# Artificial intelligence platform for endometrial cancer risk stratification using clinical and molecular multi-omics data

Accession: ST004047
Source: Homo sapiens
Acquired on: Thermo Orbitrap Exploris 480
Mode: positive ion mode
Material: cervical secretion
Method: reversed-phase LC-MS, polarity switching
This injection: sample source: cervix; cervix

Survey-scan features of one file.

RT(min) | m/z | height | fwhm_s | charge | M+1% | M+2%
5.27 | 818.519 | 1.7e6 | 4 | 2 | 61 | -
5.27 | 625.895 | 1.3e6 | 6 | - | - | -
5.27 | 797.008 | 1.2e6 | 3 | 2 | 68 | -
5.27 | 609.384 | 1.2e6 | 7 | - | - | -
5.27 | 669.923 | 1.1e6 | 5 | - | - | -
5.27 | 642.280 | 1.0e6 | 3 | - | - | -
5.27 | 744.324 | 8.8e5 | 4 | - | - | -
5.27 | 706.303 | 8.7e5 | 3 | - | - | -
5.27 | 646.159 | 6.1e5 | 3 | - | - | -
5.28 | 642.405 | 1.5e6 | 7 | - | - | -
5.28 | 841.034 | 1.4e6 | 4 | 2 | 55 | -
5.28 | 862.547 | 1.3e6 | 3 | 2 | 72 | -
5.28 | 713.446 | 1.1e6 | 4 | - | - | -
5.28 | 725.454 | 1.0e6 | 7 | - | - | -
5.28 | 684.427 | 8.5e5 | 3 | - | - | -
5.28 | 700.298 | 8.3e5 | 5 | - | - | -
5.28 | 702.438 | 7.9e5 | 7 | 2 | 138 | -
5.28 | 728.454 | 7.8e5 | 5 | - | - | -
5.28 | 635.402 | 7.5e5 | 9 | - | - | -
5.28 | 681.053 | 7.5e5 | 4 | - | - | -
5.28 | 576.365 | 6.8e5 | 5 | - | - | -
5.28 | 81.521 | 6.8e5 | 16 | - | - | -
5.29 | 675.424 | 1.6e6 | 5 | - | - | -
5.29 | 719.450 | 1.4e6 | 5 | - | - | -
5.29 | 775.484 | 1.4e6 | 8 | - | - | -
5.29 | 119.126 | 1.3e6 | 45 | - | - | -
5.29 | 76.076 | 1.3e6 | 37 | - | - | -
5.29 | 906.572 | 1.1e6 | 3 | 2 | 73 | -
5.29 | 748.467 | 9.6e5 | 5 | - | - | -
5.29 | 885.060 | 9.4e5 | 3 | - | - | -
5.30 | 741.464 | 1.9e6 | 3 | - | - | -
5.30 | 658.915 | 1.5e6 | 5 | 2 | 66 | -
5.30 | 133.142 | 1.2e6 | 47 | - | - | -
5.30 | 592.373 | 1.1e6 | 3 | - | - | -
5.30 | 628.396 | 1.1e6 | 3 | - | - | -
5.30 | 675.871 | 1.0e6 | 3 | - | - | -
5.30 | 710.444 | 8.7e5 | 6 | - | - | -
5.30 | 813.507 | 7.9e5 | 7 | - | - | -
5.30 | 775.629 | 7.0e5 | 4 | - | - | -
5.30 | 653.286 | 6.1e5 | 4 | - | - | -
5.31 | 517.336 | 4.0e6 | 3 | - | - | -
5.31 | 506.330 | 3.3e6 | 3 | - | - | -
5.31 | 506.581 | 2.7e6 | 3 | - | - | -
5.31 | 495.574 | 2.0e6 | 3 | - | - | -
5.31 | 769.481 | 1.6e6 | 8 | - | - | -
5.31 | 632.398 | 1.3e6 | 7 | - | - | -
5.31 | 484.568 | 1.3e6 | 3 | - | - | -
5.31 | 671.087 | 1.2e6 | 3 | - | - | -
5.31 | 758.225 | 1.1e6 | 4 | - | - | -
5.31 | 135.084 | 8.7e5 | 66 | - | - | -
5.31 | 656.074 | 6.7e5 | 3 | - | - | -
5.31 | 766.476 | 6.6e5 | 5 | 2 | 118 | -
5.32 | 528.343 | 3.8e6 | 3 | 2 | 80 | -
5.32 | 517.587 | 3.4e6 | 3 | - | - | -
5.32 | 540.102 | 2.0e6 | 3 | - | - | -
5.32 | 524.336 | 1.7e6 | 3 | - | - | -
5.32 | 484.317 | 1.2e6 | 3 | - | - | -
5.32 | 763.475 | 1.2e6 | 6 | - | - | -
5.32 | 658.412 | 1.0e6 | 7 | - | - | -
5.32 | 791.492 | 6.9e5 | 7 | - | - | -
5.34 | 573.121 | 3.0e6 | 3 | - | - | -
5.34 | 551.109 | 2.0e6 | 3 | - | - | -
5.34 | 744.465 | 1.9e6 | 14 | - | - | -
5.34 | 729.450 | 1.5e6 | 3 | - | - | -
5.34 | 758.475 | 1.4e6 | 7 | - | - | -
5.34 | 100.112 | 8.7e5 | 33 | - | - | -
5.34 | 678.759 | 8.0e5 | 5 | - | - | -
5.34 | 663.418 | 7.9e5 | 4 | - | - | -
5.34 | 768.980 | 7.3e5 | 5 | - | - | -
5.35 | 757.147 | 4.0e6 | 3 | 3 | 125 | -
5.35 | 771.822 | 4.0e6 | 3 | 3 | 137 | -
5.35 | 617.148 | 3.5e6 | 5 | - | - | -
5.35 | 815.848 | 3.5e6 | 3 | 3 | 111 | -
5.35 | 801.171 | 2.7e6 | 3 | 3 | 131 | -
5.35 | 601.383 | 2.3e6 | 6 | - | - | -
5.35 | 754.471 | 1.3e6 | 5 | - | - | -
5.35 | 735.962 | 1.1e6 | 5 | - | - | -
5.35 | 675.982 | 1.0e6 | 4 | - | - | -
5.36 | 786.497 | 3.8e6 | 5 | 3 | 127 | -
5.36 | 639.161 | 3.8e6 | 3 | - | - | -
5.36 | 532.145 | 3.8e6 | 3 | - | - | -
5.36 | 628.154 | 3.4e6 | 3 | - | - | -
5.36 | 830.523 | 3.3e6 | 5 | 3 | 106 | -
5.36 | 650.168 | 3.1e6 | 3 | - | - | -
5.36 | 623.396 | 2.4e6 | 4 | - | - | -
5.36 | 845.197 | 2.3e6 | 3 | 3 | 151 | -
5.36 | 636.400 | 2.0e6 | 7 | - | - | -
5.36 | 546.350 | 1.8e6 | 9 | - | - | -
5.36 | 676.424 | 1.8e6 | 7 | - | - | -
5.36 | 832.516 | 1.8e6 | 8 | - | - | -
5.36 | 220.028 | 1.0e6 | 9 | - | - | -
5.37 | 541.150 | 4.0e6 | 3 | - | - | -
5.37 | 683.186 | 3.6e6 | 3 | - | - | -
5.37 | 540.749 | 3.2e6 | 4 | - | - | -
5.37 | 874.549 | 2.6e6 | 3 | 3 | 91 | -
5.37 | 650.906 | 2.5e6 | 3 | 2 | 86 | -
5.37 | 904.235 | 2.3e6 | 3 | - | - | -
5.37 | 523.340 | 2.2e6 | 3 | - | - | -
5.37 | 103.131 | 2.1e6 | 68 | - | - | -
5.37 | 532.345 | 2.1e6 | 4 | - | - | -
5.37 | 859.874 | 2.0e6 | 3 | 3 | 130 | -
5.37 | 785.488 | 1.9e6 | 5 | - | - | -
5.37 | 523.139 | 1.8e6 | 3 | - | - | -
5.37 | 904.568 | 1.5e6 | 7 | - | - | -
5.37 | 803.163 | 1.2e6 | 3 | 3 | 175 | -
5.37 | 645.907 | 1.0e6 | 6 | - | - | -
5.38 | 567.566 | 4.1e6 | 4 | - | - | -
5.38 | 629.403 | 4.1e6 | 3 | - | - | -
5.38 | 715.453 | 3.9e6 | 5 | - | - | -
5.38 | 549.554 | 3.5e6 | 3 | - | - | -
5.38 | 585.377 | 2.9e6 | 5 | 3 | 74 | -
5.38 | 634.401 | 2.9e6 | 6 | - | - | -
5.38 | 590.376 | 2.8e6 | 9 | - | - | -
5.38 | 558.961 | 2.7e6 | 3 | - | - | -
5.38 | 665.417 | 2.7e6 | 11 | - | - | -
5.38 | 716.206 | 2.7e6 | 5 | - | - | -
5.38 | 567.766 | 2.5e6 | 4 | - | - | -
5.38 | 611.994 | 2.2e6 | 3 | - | - | -
5.38 | 640.403 | 2.0e6 | 5 | - | - | -
5.38 | 889.560 | 1.8e6 | 3 | 3 | 111 | -
5.38 | 80.050 | 1.7e6 | 46 | - | - | -
5.38 | 167.008 | 1.5e6 | 11 | - | - | -
5.38 | 667.671 | 1.1e6 | 4 | - | - | -
5.39 | 672.828 | 4.1e6 | 3 | - | - | -
5.39 | 770.737 | 4.1e6 | 3 | - | - | -
5.39 | 748.472 | 3.9e6 | 4 | 2 | 113 | -
5.39 | 611.793 | 3.6e6 | 3 | - | - | -
5.39 | 655.217 | 3.5e6 | 3 | - | - | -
5.39 | 620.598 | 3.5e6 | 4 | - | - | -
5.39 | 781.491 | 3.2e6 | 4 | - | - | -
5.39 | 678.428 | 3.1e6 | 6 | 2 | 55 | -
5.39 | 572.809 | 3.0e6 | 3 | - | - | -
5.39 | 814.512 | 2.8e6 | 3 | 2 | 99 | -
5.39 | 826.017 | 2.6e6 | 4 | - | - | -
5.39 | 819.509 | 2.4e6 | 2 | 1 | 45 | -
5.39 | 563.862 | 2.3e6 | 4 | 3 | 100 | -
5.39 | 738.219 | 2.2e6 | 3 | - | - | -
5.39 | 564.362 | 2.0e6 | 4 | - | - | -
5.39 | 75.055 | 2.0e6 | 58 | - | - | -
5.39 | 814.764 | 1.9e6 | 3 | - | - | -
5.39 | 784.489 | 1.8e6 | 17 | - | - | -
5.39 | 603.188 | 1.7e6 | 3 | - | - | -
5.39 | 613.382 | 1.5e6 | 5 | - | - | -
5.39 | 847.526 | 1.5e6 | 9 | - | - | -
5.39 | 733.458 | 1.4e6 | 8 | - | - | -
5.39 | 818.508 | 1.2e6 | 4 | - | - | -
5.40 | 608.057 | 4.1e6 | 3 | - | - | -
5.40 | 726.059 | 4.0e6 | 3 | - | - | -
5.40 | 600.719 | 3.9e6 | 3 | - | - | -
5.40 | 664.624 | 3.8e6 | 3 | - | - | -
5.40 | 770.486 | 3.7e6 | 5 | 2 | 114 | -
5.40 | 725.860 | 3.7e6 | 3 | - | - | -
5.40 | 622.397 | 3.5e6 | 2 | 3 | 108 | -
5.40 | 743.472 | 3.4e6 | 5 | - | - | -
5.40 | 699.242 | 3.2e6 | 3 | - | - | -
5.40 | 708.651 | 3.1e6 | 3 | - | - | -
5.40 | 690.436 | 3.0e6 | 7 | - | - | -
5.40 | 734.664 | 2.9e6 | 3 | - | - | -
5.40 | 681.633 | 2.9e6 | 3 | - | - | -
5.40 | 593.046 | 2.8e6 | 3 | 3 | 122 | -
5.40 | 644.409 | 2.8e6 | 10 | 3 | 128 | -
5.40 | 708.048 | 2.7e6 | 3 | - | - | -
5.40 | 556.692 | 2.6e6 | 3 | - | - | -
5.40 | 796.499 | 2.6e6 | 5 | - | - | -
5.40 | 556.525 | 2.6e6 | 3 | - | - | -
5.40 | 752.473 | 2.6e6 | 11 | - | - | -
5.40 | 600.886 | 2.6e6 | 4 | - | - | -
5.40 | 571.368 | 2.6e6 | 3 | - | - | -
5.40 | 82.537 | 2.4e6 | 44 | - | - | -
5.40 | 608.386 | 2.2e6 | 6 | - | - | -
5.40 | 600.384 | 2.1e6 | 3 | - | - | -
5.40 | 645.408 | 2.1e6 | 9 | - | - | -
5.40 | 761.282 | 2.1e6 | 3 | - | - | -
5.40 | 656.913 | 2.0e6 | 7 | 2 | 129 | -
5.40 | 667.422 | 2.0e6 | 11 | - | - | -
5.40 | 752.677 | 2.0e6 | 3 | - | - | -
5.40 | 700.940 | 1.8e6 | 15 | 2 | 121 | -
5.40 | 656.020 | 1.7e6 | 3 | - | - | -
5.40 | 761.479 | 1.7e6 | 9 | - | - | -
5.40 | 555.356 | 1.6e6 | 3 | - | - | -
5.40 | 745.464 | 1.5e6 | 5 | - | - | -
5.40 | 766.976 | 1.3e6 | 7 | - | - | -
5.40 | 875.551 | 1.3e6 | 4 | - | - | -
5.40 | 811.504 | 1.1e6 | 9 | - | - | -
5.41 | 615.227 | 4.2e6 | 3 | 3 | 56 | -
5.41 | 681.432 | 3.7e6 | 6 | - | - | -
5.41 | 644.577 | 3.7e6 | 2 | 3 | 80 | -
5.41 | 629.902 | 3.5e6 | 4 | 3 | 75 | -
5.41 | 717.454 | 3.5e6 | 3 | 1 | 57 | -
5.41 | 615.060 | 3.3e6 | 3 | 3 | 165 | -
5.41 | 666.758 | 3.1e6 | 3 | - | - | -
5.41 | 734.866 | 2.9e6 | 3 | - | - | -
5.41 | 659.085 | 2.9e6 | 2 | 3 | 128 | -
5.41 | 787.497 | 2.9e6 | 7 | - | - | -
5.41 | 734.462 | 2.8e6 | 6 | - | - | -
5.41 | 666.591 | 2.8e6 | 4 | 3 | 102 | -
5.41 | 622.565 | 2.7e6 | 3 | 3 | 122 | -
5.41 | 630.402 | 2.4e6 | 3 | - | - | -
5.41 | 599.382 | 2.3e6 | 5 | - | - | -
5.41 | 761.082 | 2.2e6 | 2 | - | - | -
5.41 | 612.388 | 2.0e6 | 7 | - | - | -
5.41 | 681.600 | 2.0e6 | 4 | - | - | -
5.41 | 629.734 | 1.9e6 | 3 | - | - | -
5.41 | 788.489 | 1.8e6 | 11 | 2 | 82 | -
5.41 | 628.399 | 1.8e6 | 5 | - | - | -
5.41 | 634.900 | 1.7e6 | 9 | 2 | 70 | -
5.41 | 586.376 | 1.6e6 | 3 | 1 | 61 | -
5.41 | 831.521 | 1.5e6 | 12 | - | - | -
5.41 | 817.504 | 1.4e6 | 6 | - | - | -
5.41 | 645.657 | 1.1e6 | 9 | - | - | -
5.41 | 723.449 | 1.1e6 | 6 | - | - | -
5.42 | 651.915 | 3.8e6 | 3 | 3 | 87 | -
5.42 | 643.408 | 3.0e6 | 7 | - | - | -
5.42 | 696.439 | 2.9e6 | 6 | - | - | -
5.42 | 652.083 | 2.7e6 | 4 | 3 | 128 | -
5.42 | 624.399 | 2.5e6 | 3 | - | - | -
5.42 | 703.279 | 2.4e6 | 3 | 3 | 89 | -
5.42 | 674.264 | 2.4e6 | 3 | - | - | -
5.42 | 725.290 | 2.4e6 | 2 | - | - | -
5.42 | 688.433 | 2.4e6 | 7 | 3 | 135 | -
5.42 | 636.977 | 2.1e6 | 6 | - | - | -
5.42 | 661.993 | 2.1e6 | 4 | - | - | -
5.42 | 592.951 | 2.0e6 | 3 | - | - | -
5.42 | 732.460 | 1.9e6 | 8 | - | - | -
5.42 | 659.587 | 1.8e6 | 4 | - | - | -
5.42 | 762.146 | 1.7e6 | 5 | 3 | 92 | -
5.42 | 681.767 | 1.7e6 | 5 | - | - | -
5.42 | 754.810 | 1.6e6 | 3 | - | - | -
5.42 | 618.394 | 1.5e6 | 5 | - | - | -
5.42 | 630.546 | 1.4e6 | 4 | - | - | -
5.42 | 696.936 | 1.0e6 | 3 | - | - | -
5.44 | 662.419 | 2.6e6 | 5 | - | - | -
5.44 | 647.409 | 2.4e6 | 5 | - | - | -
5.44 | 712.447 | 2.0e6 | 8 | - | - | -
5.44 | 674.716 | 1.6e6 | 3 | - | - | -
5.44 | 668.569 | 1.6e6 | 4 | - | - | -
5.44 | 769.483 | 1.6e6 | 5 | - | - | -
5.44 | 642.159 | 1.2e6 | 3 | - | - | -
5.44 | 184.082 | 1.0e6 | 7 | - | - | -
5.44 | 720.451 | 1.0e6 | 13 | - | - | -
5.45 | 636.405 | 2.6e6 | 3 | - | - | -
5.45 | 641.403 | 2.5e6 | 11 | - | - | -
5.45 | 653.412 | 2.1e6 | 15 | - | - | -
5.45 | 686.432 | 1.9e6 | 17 | - | - | -
5.45 | 685.429 | 1.9e6 | 11 | - | - | -
5.45 | 631.400 | 1.5e6 | 11 | - | - | -
5.45 | 675.926 | 1.5e6 | 4 | - | - | -
5.45 | 680.929 | 8.7e5 | 3 | - | - | -
5.46 | 263.126 | 2.9e6 | 4 | - | - | -
5.46 | 632.401 | 1.3e6 | 4 | - | - | -
5.47 | 654.414 | 1.5e6 | 5 | - | - | -
5.48 | 672.423 | 1.9e6 | 9 | - | - | -
5.48 | 658.415 | 1.8e6 | 10 | - | - | -
5.48 | 706.443 | 1.8e6 | 9 | - | - | -
5.48 | 705.443 | 1.3e6 | 3 | - | - | -
5.48 | 702.443 | 9.7e5 | 5 | - | - | -
5.51 | 669.421 | 1.9e6 | 10 | - | - | -
5.51 | 723.451 | 1.8e6 | 6 | - | - | -
5.51 | 90.091 | 1.1e6 | 5 | - | - | -
5.51 | 320.295 | 9.6e5 | 5 | - | - | -
5.53 | 697.439 | 1.7e6 | 20 | - | - | -
5.55 | 719.452 | 2.2e6 | 4 | - | - | -
5.55 | 741.464 | 2.0e6 | 9 | - | - | -
5.55 | 789.490 | 1.2e6 | 5 | - | - | -
5.56 | 687.432 | 2.8e6 | 4 | - | - | -
5.56 | 677.425 | 1.7e6 | 13 | - | - | -
5.57 | 898.558 | 2.4e6 | 3 | - | - | -
5.57 | 828.516 | 2.1e6 | 18 | - | - | -
5.57 | 104.107 | 1.4e6 | 81 | - | - | -
5.58 | 740.464 | 2.7e6 | 5 | - | - | -
5.59 | 694.436 | 2.5e6 | 9 | - | - | -
5.60 | 728.455 | 3.1e6 | 6 | - | - | -
5.60 | 730.456 | 2.9e6 | 6 | - | - | -
5.62 | 695.437 | 2.9e6 | 8 | - | - | -
5.64 | 705.440 | 2.7e6 | 5 | - | - | -
5.68 | 740.463 | 3.5e6 | 5 | - | - | -
5.72 | 146.154 | 2.2e6 | 66 | - | - | -
5.80 | 84.081 | 1.6e6 | 3 | - | - | -
5.85 | 484.155 | 3.0e6 | 3 | - | - | -
5.93 | 91.054 | 3.9e6 | 3 | - | - | -
5.93 | 299.083 | 3.8e6 | 3 | - | - | -
5.93 | 425.310 | 2.9e6 | 5 | - | - | -
6.02 | 204.102 | 2.3e6 | 3 | - | - | -
6.04 | 82.537 | 1.7e6 | 11 | - | - | -
6.06 | 439.191 | 3.0e6 | 3 | - | - | -
6.09 | 238.178 | 3.9e6 | 3 | - | - | -
6.09 | 216.196 | 1.7e6 | 3 | - | - | -
6.11 | 318.279 | 3.2e6 | 3 | - | - | -
6.11 | 138.089 | 1.1e6 | 38 | - | - | -
6.11 | 107.967 | 1.1e6 | 15 | - | - | -
6.14 | 320.294 | 3.8e6 | 3 | - | - | -
6.14 | 457.219 | 3.6e6 | 4 | - | - | -
6.14 | 104.992 | 2.0e6 | 72 | - | - | -
6.14 | 209.117 | 1.6e6 | 4 | - | - | -
6.16 | 465.280 | 1.1e6 | 11 | - | - | -
6.16 | 90.526 | 9.0e5 | 5 | - | - | -
6.21 | 214.180 | 2.0e6 | 3 | - | - | -
6.21 | 89.115 | 9.3e5 | 11 | - | - | -
6.22 | 236.162 | 3.0e6 | 4 | - | - | -
6.22 | 421.273 | 1.7e6 | 3 | - | - | -
6.22 | 505.334 | 1.7e6 | 6 | - | - | -
6.22 | 541.213 | 1.2e6 | 4 | - | - | -
6.23 | 500.379 | 3.5e6 | 6 | 1 | 28 | -
6.23 | 439.191 | 3.5e6 | 4 | - | - | -
6.23 | 441.187 | 2.1e6 | 3 | - | - | -
6.23 | 436.232 | 1.7e6 | 3 | - | - | -
6.23 | 209.117 | 1.2e6 | 5 | - | - | -
6.23 | 74.096 | 7.7e5 | 4 | - | - | -
6.24 | 778.727 | 1.6e6 | 3 | - | - | -
6.27 | 320.295 | 3.6e6 | 5 | - | - | -
6.29 | 140.104 | 1.2e6 | 34 | - | - | -
6.30 | 352.246 | 1.2e6 | 11 | - | - | -
6.31 | 376.212 | 2.1e6 | 3 | - | - | -
6.32 | 316.248 | 1.6e6 | 3 | - | - | -
6.34 | 318.300 | 1.9e6 | 3 | - | - | -
6.35 | 244.191 | 3.4e6 | 3 | - | - | -
6.35 | 198.185 | 3.0e6 | 3 | - | - | -
6.35 | 288.155 | 2.3e6 | 4 | - | - | -
6.35 | 870.801 | 1.3e6 | 5 | - | - | -
6.35 | 334.235 | 7.9e5 | 11 | - | - | -
6.37 | 796.282 | 2.1e6 | 3 | 1 | 56 | -
6.38 | 791.671 | 1.7e6 | 7 | - | - | -
6.40 | 421.273 | 1.2e6 | 3 | - | - | -
6.41 | 350.230 | 9.5e5 | 18 | - | - | -
6.43 | 541.213 | 2.5e6 | 5 | 1 | 50 | -
6.43 | 214.253 | 9.2e5 | 3 | - | - | -
6.45 | 315.214 | 1.2e6 | 4 | - | - | -
6.47 | 200.237 | 4.1e6 | 5 | - | - | -
6.47 | 310.272 | 2.7e6 | 3 | - | - | -
6.48 | 213.102 | 3.4e6 | 5 | - | - | -
6.48 | 186.222 | 3.2e6 | 4 | - | - | -
6.49 | 154.120 | 8.4e5 | 9 | - | - | -
6.51 | 135.080 | 1.8e6 | 3 | - | - | -
6.51 | 397.141 | 1.5e6 | 3 | - | - | -
6.51 | 466.145 | 1.4e6 | 4 | - | - | -
6.51 | 558.421 | 1.3e6 | 6 | - | - | -
6.53 | 214.253 | 1.2e6 | 3 | - | - | -
6.53 | 379.257 | 1.1e6 | 4 | - | - | -
6.53 | 555.229 | 9.4e5 | 3 | - | - | -
6.54 | 254.248 | 3.1e6 | 4 | - | - | -
6.54 | 353.230 | 1.1e6 | 3 | - | - | -
6.55 | 451.173 | 1.0e6 | 7 | - | - | -
6.56 | 160.045 | 6.2e5 | 9 | - | - | -
6.57 | 109.101 | 1.5e6 | 3 | - | - | -
6.57 | 83.086 | 9.6e5 | 3 | - | - | -
6.58 | 211.169 | 4.1e6 | 3 | - | - | -
6.58 | 175.148 | 3.4e6 | 4 | - | - | -
6.58 | 389.089 | 2.7e6 | 4 | - | - | -
6.58 | 95.086 | 2.6e6 | 3 | - | - | -
6.58 | 391.086 | 1.9e6 | 3 | - | - | -
6.58 | 229.180 | 1.6e6 | 3 | - | - | -
6.58 | 277.180 | 1.6e6 | 3 | - | - | -
6.58 | 81.070 | 1.4e6 | 10 | - | - | -
6.58 | 271.227 | 1.0e6 | 3 | - | - | -
6.58 | 74.096 | 9.3e5 | 18 | - | - | -
6.58 | 332.219 | 9.2e5 | 3 | - | - | -
6.58 | 292.227 | 8.7e5 | 7 | - | - | -
6.58 | 91.054 | 7.4e5 | 3 | - | - | -
6.58 | 116.143 | 6.7e5 | 9 | - | - | -
6.59 | 320.295 | 3.9e6 | 6 | - | - | -
6.59 | 414.300 | 1.4e6 | 3 | - | - | -
6.59 | 588.239 | 1.2e6 | 4 | - | - | -
6.61 | 181.086 | 2.2e6 | 4 | - | - | -
6.61 | 332.316 | 1.4e6 | 7 | - | - | -
6.61 | 159.157 | 1.4e6 | 5 | - | - | -
6.61 | 268.999 | 7.6e5 | 17 | - | - | -
6.62 | 318.279 | 1.7e6 | 4 | - | - | -
6.64 | 255.159 | 1.3e6 | 3 | - | - | -
6.64 | 145.133 | 6.1e5 | 7 | - | - | -
6.65 | 301.216 | 6.5e5 | 4 | - | - | -
6.68 | 338.261 | 1.8e6 | 3 | - | - | -
6.70 | 346.009 | 1.5e6 | 65 | - | - | -
6.71 | 332.219 | 2.5e6 | 3 | - | - | -
6.71 | 101.120 | 1.2e6 | 7 | - | - | -
6.73 | 670.587 | 1.8e6 | 3 | - | - | -
6.73 | 134.097 | 1.5e6 | 4 | - | - | -
6.75 | 200.165 | 2.7e6 | 6 | - | - | -
6.77 | 603.342 | 1.4e6 | 5 | - | - | -
6.78 | 354.261 | 2.0e6 | 3 | - | - | -
6.78 | 278.248 | 1.1e6 | 13 | - | - | -
6.78 | 74.097 | 1.0e6 | 3 | - | - | -
6.79 | 261.222 | 1.3e6 | 7 | - | - | -
6.80 | 310.235 | 3.7e6 | 4 | - | - | -
6.80 | 228.196 | 2.2e6 | 4 | - | - | -
6.81 | 98.984 | 1.7e6 | 3 | - | - | -
6.81 | 250.178 | 1.3e6 | 3 | - | - | -
6.83 | 352.245 | 1.6e6 | 21 | - | - | -
6.84 | 629.266 | 1.8e6 | 3 | - | - | -
6.85 | 418.222 | 2.5e6 | 3 | - | - | -
6.85 | 350.230 | 8.8e5 | 13 | - | - | -
6.86 | 332.219 | 1.1e6 | 9 | - | - | -
6.86 | 154.120 | 8.4e5 | 18 | - | - | -
6.87 | 223.133 | 1.4e6 | 3 | - | - | -
6.87 | 191.107 | 1.3e6 | 5 | - | - | -
6.88 | 179.085 | 2.2e6 | 3 | - | - | -
6.88 | 390.227 | 1.9e6 | 3 | - | - | -
6.88 | 324.287 | 1.6e6 | 4 | - | - | -
6.88 | 81.070 | 9.0e5 | 14 | - | - | -
6.88 | 83.086 | 7.0e5 | 12 | - | - | -
6.89 | 304.286 | 4.1e6 | 5 | - | - | -
